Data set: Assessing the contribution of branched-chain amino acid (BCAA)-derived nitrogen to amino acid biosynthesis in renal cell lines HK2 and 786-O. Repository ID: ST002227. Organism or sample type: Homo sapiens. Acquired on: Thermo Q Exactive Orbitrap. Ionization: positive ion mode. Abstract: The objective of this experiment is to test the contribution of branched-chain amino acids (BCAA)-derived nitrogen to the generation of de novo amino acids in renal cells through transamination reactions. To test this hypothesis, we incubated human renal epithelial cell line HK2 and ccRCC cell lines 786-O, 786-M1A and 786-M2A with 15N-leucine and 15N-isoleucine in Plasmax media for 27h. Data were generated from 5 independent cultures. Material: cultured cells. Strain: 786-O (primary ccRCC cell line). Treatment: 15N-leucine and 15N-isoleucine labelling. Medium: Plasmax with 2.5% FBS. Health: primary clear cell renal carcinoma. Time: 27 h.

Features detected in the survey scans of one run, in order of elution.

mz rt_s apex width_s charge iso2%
239.148 617 1.6e5 34 - -
223.096 617 1.3e5 15 - -
190.118 617 1.3e5 10 - -
138.066 617 1.2e5 11 - -
107.070 617 1.2e5 20 - -
173.091 617 1.2e5 13 - -
306.253 617 1.1e5 20 - -
328.185 617 1.1e5 11 - -
131.081 617 1.1e5 8 - -
198.112 617 1.1e5 10 - -
160.180 617 9.8e4 14 - -
128.143 617 9.7e4 9 - -
268.892 617 9.6e4 9 - -
245.185 617 8.7e4 20 - -
406.211 617 8.2e4 15 - -
155.046 617 7.6e4 14 - -
128.953 618 8.5e5 19 - -
162.112 618 4.0e5 8 - -
132.061 618 3.7e5 5 - -
132.093 618 3.0e5 8 - -
234.917 618 2.6e5 10 - -
166.097 618 1.9e5 34 - -
280.164 618 1.5e5 20 - -
335.156 618 1.4e5 13 - -
189.178 618 1.3e5 14 - -
220.169 618 1.1e5 15 - -
165.113 618 1.1e5 8 - -
112.112 618 1.0e5 31 - -
444.205 618 9.8e4 14 - -
106.074 618 9.7e4 20 - -
213.159 618 9.4e4 9 - -
178.107 618 9.0e4 6 - -
127.073 618 9.0e4 11 - -
126.136 618 9.0e4 9 - -
187.143 618 8.7e4 10 - -
171.137 618 8.4e4 14 - -
143.106 618 8.2e4 11 - -
245.149 619 1.8e5 11 - -
350.325 619 1.7e5 23 - -
227.102 619 1.4e5 14 - -
262.143 619 1.3e5 29 - -
275.257 619 1.2e5 24 - -
614.481 619 1.0e5 15 - -
142.116 619 9.0e4 15 - -
344.226 619 8.7e4 25 - -
199.179 619 8.4e4 10 - -
88.047 619 8.1e4 13 - -
89.059 619 7.9e4 15 - -
170.139 619 7.6e4 15 - -
98.984 621 6.3e5 6 - -
140.010 621 3.2e5 51 - -
246.180 621 2.1e5 9 - -
191.163 621 2.1e5 15 - -
234.133 621 1.7e5 23 - -
141.138 621 1.4e5 25 - -
432.067 621 1.4e5 13 - -
416.054 621 1.3e5 10 - -
103.086 621 1.3e5 6 - -
170.096 621 1.3e5 13 - -
101.107 621 1.2e5 18 - -
300.200 621 1.2e5 14 - -
226.106 621 1.1e5 8 - -
304.211 621 1.0e5 9 - -
145.097 621 9.6e4 15 - -
262.123 621 9.2e4 11 - -
203.222 621 9.0e4 15 - -
225.134 621 8.9e4 15 - -
304.299 621 8.4e4 16 - -
117.091 621 8.3e4 25 - -
396.018 621 8.2e4 6 - -
235.912 622 1.0e6 54 1 -
105.074 622 9.3e5 22 - -
88.075 622 6.5e5 9 - -
128.070 622 3.2e5 18 - -
666.129 622 2.5e5 11 - -
194.047 622 2.0e5 11 - -
400.243 622 1.8e5 18 - -
151.032 622 1.8e5 9 - -
277.198 622 1.5e5 35 - -
94.065 622 1.4e5 15 - -
427.152 622 1.4e5 6 - -
261.143 622 1.3e5 11 - -
104.074 622 1.3e5 9 - -
392.286 622 1.3e5 13 - -
221.078 622 1.2e5 9 - -
145.979 622 1.2e5 19 - -
137.983 622 1.1e5 10 - -
264.158 622 1.1e5 19 - -
336.309 622 9.8e4 20 - -
116.107 622 9.4e4 19 - -
188.127 622 7.7e4 13 - -
281.094 623 3.5e5 6 - -
374.035 623 3.2e5 9 - -
491.178 623 3.1e5 5 - -
275.102 623 3.1e5 9 - -
298.095 623 1.9e5 15 - -
260.221 623 1.8e5 23 - -
239.148 623 1.6e5 14 - -
296.065 623 1.6e5 6 - -
193.094 623 1.5e5 14 - -
316.160 623 1.2e5 14 - -
157.097 623 1.1e5 9 - -
156.101 623 1.1e5 10 - -
217.069 623 1.0e5 8 - -
104.081 623 1.0e5 7 - -
164.136 623 9.2e4 21 - -
261.120 624 5.9e5 16 - -
76.039 624 3.8e5 6 - -
220.081 624 3.3e5 11 - -
367.163 624 2.6e5 9 - -
301.141 624 2.5e5 10 - -
251.174 624 2.4e5 15 - -
232.040 624 1.9e5 6 - -
257.148 624 1.8e5 25 1 -
681.118 624 1.7e5 15 - -
345.125 624 1.7e5 5 - -
283.164 624 1.5e5 13 - -
430.070 624 1.4e5 14 - -
240.170 624 1.3e5 14 - -
112.086 624 1.1e5 11 - -
254.993 624 9.9e4 7 - -
348.069 626 6.4e5 12 - -
329.172 626 3.1e5 9 - -
342.201 626 2.4e5 10 - -
212.108 626 2.4e5 10 - -
349.066 626 2.2e5 14 - -
377.201 626 2.1e5 6 - -
306.245 626 1.8e5 4 - -
193.133 626 1.7e5 12 - -
189.123 626 1.4e5 5 - -
559.156 626 1.4e5 4 - -
682.115 626 1.3e5 6 - -
168.068 626 1.1e5 11 - -
315.157 627 1.1e6 11 - -
101.059 627 7.7e5 11 - -
100.075 627 6.7e5 14 - -
501.166 627 2.2e5 12 - -
212.060 627 2.0e5 19 - -
244.117 627 2.0e5 9 - -
358.162 627 2.0e5 7 - -
256.164 627 2.0e5 18 - -
369.003 627 1.7e5 7 - -
248.034 627 1.7e5 11 - -
177.032 627 1.5e5 9 - -
97.039 627 1.4e5 7 - -
112.120 627 1.4e5 9 - -
304.161 627 1.3e5 9 - -
76.039 628 6.1e5 9 - -
98.984 628 6.1e5 7 - -
196.080 628 5.6e5 39 - -
308.147 628 4.9e5 9 - -
366.143 628 3.9e5 6 - -
291.063 628 3.9e5 9 - -
142.032 628 1.9e5 9 - -
84.063 628 1.8e5 5 - -
290.079 628 1.8e5 6 - -
142.086 628 9.1e4 10 - -
347.042 629 5.3e5 12 1 -
245.058 629 4.9e5 10 - -
462.145 629 1.1e5 12 - -
387.063 629 1.0e5 7 - -
100.021 629 1.0e5 14 - -
615.172 631 9.8e5 11 - -
616.170 631 7.3e5 10 1 -
77.021 631 5.1e5 10 - -
230.185 631 3.5e5 9 - -
212.081 631 3.4e5 14 - -
222.169 631 3.1e5 15 - -
76.019 631 2.9e5 14 - -
84.041 631 2.6e5 10 - -
77.271 631 1.1e5 9 - -
212.010 631 1.1e5 14 - -
148.049 632 7.7e5 13 - -
162.021 632 5.0e5 10 - -
76.020 632 5.0e5 11 - -
354.283 632 2.4e5 28 - -
148.070 633 8.1e5 10 - -
148.072 633 7.5e5 13 - -
190.070 633 6.6e5 12 - -
308.036 633 6.3e5 11 - -
659.135 633 4.4e5 12 - -
306.074 633 3.8e5 12 - -
226.037 633 1.4e5 17 - -
191.067 633 1.3e5 10 - -
148.109 634 1.0e6 15 - -
192.024 634 9.2e5 24 - -
352.054 634 7.0e5 20 - -
172.060 634 5.6e5 16 - -
142.159 634 4.8e5 116 - -
189.086 634 4.6e5 19 - -
149.106 634 3.1e5 15 - -
526.429 634 3.1e5 13 - -
353.050 636 3.7e5 6 - -
212.052 636 3.0e5 10 - -
80.049 636 3.0e5 7 - -
193.021 637 3.5e5 13 - -
180.159 637 2.7e5 29 - -
476.057 637 1.5e5 18 - -
82.065 637 1.3e5 7 - -
130.053 638 8.1e5 14 - -
268.059 638 1.5e5 16 - -
149.039 639 6.8e5 13 - -
130.034 639 6.2e5 6 - -
252.107 639 5.2e5 14 - -
227.033 639 5.1e5 15 - -
149.049 639 4.1e5 15 - -
149.077 639 3.8e5 19 - -
130.066 639 3.4e5 17 - -
130.008 639 1.6e5 19 - -
362.055 639 1.0e5 9 - -
170.042 641 7.0e5 18 - -
85.047 641 6.7e5 14 - -
148.111 641 4.8e5 15 - -
360.144 641 4.5e5 16 - -
212.063 641 4.1e5 25 - -
212.124 641 2.5e5 13 - -
686.095 642 8.9e5 14 1 -
148.008 642 5.6e5 13 - -
212.081 642 3.5e5 18 - -
386.190 642 2.8e5 11 - -
86.044 642 1.1e5 13 - -
423.181 643 2.5e5 9 - -
524.056 643 2.3e5 10 - -
317.094 643 9.7e4 10 - -
109.101 643 8.3e4 10 - -
428.035 644 3.8e5 14 - -
162.112 644 3.7e5 5 - -
254.018 644 2.4e5 10 - -
400.242 644 2.1e5 14 - -
137.058 644 1.8e5 16 - -
408.367 644 1.7e5 8 - -
409.139 644 8.8e4 13 - -
213.093 646 6.3e5 39 - -
244.165 646 5.3e5 15 - -
344.064 646 4.1e5 9 - -
320.035 646 3.3e5 10 - -
195.002 646 3.1e5 9 - -
537.164 646 2.4e5 45 - -
471.113 646 1.1e5 5 - -
136.061 647 1.0e6 19 - -
449.131 647 1.0e6 9 1 -
98.984 647 7.5e5 9 - -
272.171 647 6.3e5 18 - -
112.050 647 2.8e5 13 - -
124.058 647 2.7e5 15 - -
242.058 647 1.7e5 8 - -
111.055 647 1.7e5 19 - -
384.547 647 1.7e5 11 - -
173.020 647 1.6e5 8 - -
103.086 647 1.3e5 9 - -
453.099 647 1.1e5 6 - -
86.060 648 9.9e5 49 - -
260.026 648 3.6e5 13 - -
280.091 648 3.0e5 11 - -
108.080 648 2.3e5 167 - -
212.111 648 1.5e5 13 - -
495.100 648 1.4e5 6 - -
212.073 648 1.3e5 23 - -
249.095 648 1.3e5 6 - -
431.118 648 1.3e5 6 - -
246.132 648 1.1e5 28 - -
117.091 648 1.1e5 6 - -
446.166 648 1.1e5 10 - -
315.157 650 9.0e5 19 1 -
251.053 650 1.7e5 13 - -
128.107 650 1.2e5 6 - -
382.199 650 1.2e5 14 - -
452.392 650 1.2e5 7 - -
236.080 650 1.1e5 5 - -
212.059 651 1.8e5 16 - -
270.147 652 3.8e5 18 - -
212.065 652 2.0e5 10 - -
430.069 652 1.6e5 15 - -
138.066 652 1.0e5 20 - -
262.123 652 1.0e5 11 - -
322.153 653 1.8e5 25 - -
401.194 653 1.2e5 13 - -
165.113 653 1.2e5 9 - -
95.060 653 1.1e5 9 - -
215.102 653 9.9e4 10 - -
173.091 653 9.7e4 23 - -
88.039 655 9.0e5 6 - -
98.984 655 7.6e5 10 - -
219.097 655 3.3e5 11 - -
333.176 655 3.2e5 13 - -
159.082 655 2.0e5 8 - -
342.201 655 1.6e5 15 - -
127.086 655 1.6e5 95 - -
254.044 655 1.4e5 13 - -
512.414 655 1.4e5 19 - -
374.035 655 1.4e5 23 - -
240.170 655 1.4e5 11 - -
538.161 655 1.3e5 8 - -
142.086 655 1.3e5 15 - -
245.185 655 1.0e5 21 - -
164.091 655 1.0e5 20 - -
243.278 655 9.6e4 24 - -
160.096 655 9.4e4 30 - -
116.070 656 1.0e6 16 - -
387.189 656 8.0e5 13 1 -
116.034 656 4.4e5 11 - -
277.094 656 1.1e5 13 - -
181.058 656 1.1e5 11 - -
128.143 656 9.7e4 16 - -
98.060 656 9.5e4 13 - -
556.439 656 9.2e4 13 - -
132.065 656 8.9e4 14 - -
178.008 657 8.3e5 14 - -
177.100 657 6.4e5 11 - -
115.086 657 5.5e5 10 - -
114.055 657 3.9e5 10 - -
133.097 657 3.9e5 11 - -
144.065 657 3.1e5 11 - -
89.036 657 2.6e5 11 - -
246.155 657 2.6e5 18 - -
141.065 657 2.3e5 11 - -
139.050 657 1.7e5 20 - -
189.123 657 1.4e5 38 - -
117.031 657 1.3e5 9 - -
175.071 657 1.3e5 11 - -
213.017 657 1.0e5 6 - -
403.192 657 9.3e4 8 - -
414.195 657 9.1e4 15 - -
559.156 657 8.7e4 8 - -
200.102 658 9.9e5 11 1 -
130.097 658 2.8e5 11 - -
333.027 658 2.4e5 11 - -
179.005 658 2.2e5 10 - -
158.092 658 1.9e5 14 - -
351.197 658 1.9e5 9 - -
157.060 658 1.9e5 9 - -
347.042 658 1.9e5 10 - -
125.107 658 1.8e5 38 - -
157.073 658 1.6e5 20 - -
166.097 658 1.6e5 153 - -
334.024 658 1.4e5 10 - -
356.006 658 1.3e5 6 - -
189.178 658 1.2e5 14 - -
150.026 658 8.8e4 9 - -
369.178 658 8.5e4 5 - -
373.179 660 3.3e5 9 - -
220.066 660 1.7e5 13 - -
199.081 660 1.6e5 15 - -
355.009 660 1.5e5 9 - -
246.078 660 1.4e5 13 - -
350.325 660 1.4e5 53 - -
143.081 660 1.0e5 23 - -
97.039 660 9.0e4 28 - -
150.037 660 8.3e4 15 - -
154.086 660 8.1e4 18 - -
289.227 660 7.7e4 10 - -
245.112 661 1.1e6 13 1 -
246.109 661 3.8e5 14 - -
391.192 661 1.8e5 11 - -
247.165 661 1.0e5 20 - -
170.096 661 9.8e4 16 - -
470.142 661 9.6e4 13 - -
176.128 661 8.8e4 6 - -
260.184 661 8.7e4 9 - -
88.075 662 7.4e5 38 - -
354.283 662 1.8e5 29 - -
199.990 662 1.3e5 19 - -
173.080 662 1.3e5 13 - -
409.171 663 1.0e6 15 1 -
285.118 663 2.9e5 14 - -
198.185 663 1.5e5 110 - -
496.419 663 1.3e5 6 - -
207.158 663 1.2e5 20 - -
369.024 663 1.1e5 15 - -
391.160 663 1.0e5 9 - -
146.026 663 9.9e4 14 - -
144.101 663 7.8e4 10 - -
360.149 665 1.5e5 16 - -
336.309 665 9.8e4 23 - -
202.107 665 8.7e4 20 - -
153.090 665 7.8e4 19 - -
192.032 666 3.3e5 14 - -
199.144 666 1.7e5 11 - -
148.096 666 1.4e5 13 - -
129.065 666 1.3e5 8 - -
412.111 666 1.2e5 9 - -
89.059 666 1.2e5 23 - -
262.123 666 1.2e5 9 - -
239.982 666 9.6e4 18 - -
212.010 666 9.1e4 68 - -
168.122 666 8.4e4 23 - -
163.053 666 8.1e4 15 - -
188.175 667 9.0e5 140 - -
98.984 667 6.8e5 10 - -
237.910 667 1.9e5 30 - -
178.058 667 1.4e5 18 - -
365.104 668 6.5e5 21 - -
345.104 668 1.5e5 10 - -
247.226 668 9.1e4 16 - -
449.131 668 8.9e4 8 - -
576.191 670 3.3e5 19 1 -
302.146 670 1.1e5 16 - -
234.018 670 9.7e4 11 - -
121.966 670 8.5e4 11 - -
187.143 670 7.9e4 11 - -
